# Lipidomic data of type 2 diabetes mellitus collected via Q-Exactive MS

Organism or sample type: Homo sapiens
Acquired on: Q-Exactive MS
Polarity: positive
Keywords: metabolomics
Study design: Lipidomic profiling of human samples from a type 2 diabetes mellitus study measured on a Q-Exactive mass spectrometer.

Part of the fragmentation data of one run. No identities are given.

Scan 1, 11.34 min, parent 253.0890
59.0612 [100]
108.9268 [29]
116.9682 [42]
126.9371 [6]
132.9632 [10]
168.9841 [23]
193.0029 [4]
195.0362 [47]

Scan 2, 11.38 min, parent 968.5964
86.0970 [17]
92.0216 [4]
124.9998 [9]
184.0733 [100]
774.5639 [32]
775.5679 [6]

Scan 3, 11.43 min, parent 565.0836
89.0603 [6]
116.9682 [64]
118.9838 [3]
133.0862 [3]
159.0148 [3]
184.8564 [3]
195.0362 [100]
268.9498 [6]
310.9960 [5]
329.0075 [8]
353.0446 [3]
371.0543 [69]

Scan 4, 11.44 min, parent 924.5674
86.0970 [16]
124.9999 [10]
184.0733 [100]
730.5381 [27]
731.5387 [4]

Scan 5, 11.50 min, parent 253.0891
59.0612 [100]
108.9267 [30]
116.9681 [44]
126.9370 [5]
132.9630 [12]
150.9555 [3]
168.9838 [23]
195.0360 [46]
211.0305 [4]

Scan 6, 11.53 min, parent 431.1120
60.0815 [3]
92.0182 [5]
92.0244 [12]
116.9683 [100]
134.9789 [11]
165.0912 [4]
195.0361 [99]
237.0828 [85]

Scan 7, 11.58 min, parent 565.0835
89.0603 [5]
116.9682 [59]
118.9837 [4]
133.0858 [3]
159.0147 [4]
184.8559 [4]
195.0361 [100]
268.9498 [8]
310.9966 [6]
329.0073 [9]
371.0542 [75]
372.0579 [3]

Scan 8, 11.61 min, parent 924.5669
86.0970 [15]
125.0000 [8]
184.0733 [100]
730.5379 [26]
731.5419 [5]

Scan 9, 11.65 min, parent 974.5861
86.0970 [17]
124.9999 [10]
184.0733 [100]
780.5535 [30]
781.5515 [7]

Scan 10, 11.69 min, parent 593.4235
81.0704 [3]
104.1075 [17]
116.9682 [65]
134.9786 [4]
184.0735 [3]
195.0362 [100]

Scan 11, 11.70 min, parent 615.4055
92.0205 [11]
217.0180 [100]
421.3744 [11]

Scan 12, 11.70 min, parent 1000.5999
86.0970 [17]
125.0000 [10]
184.0733 [100]
806.5686 [30]
807.5740 [5]
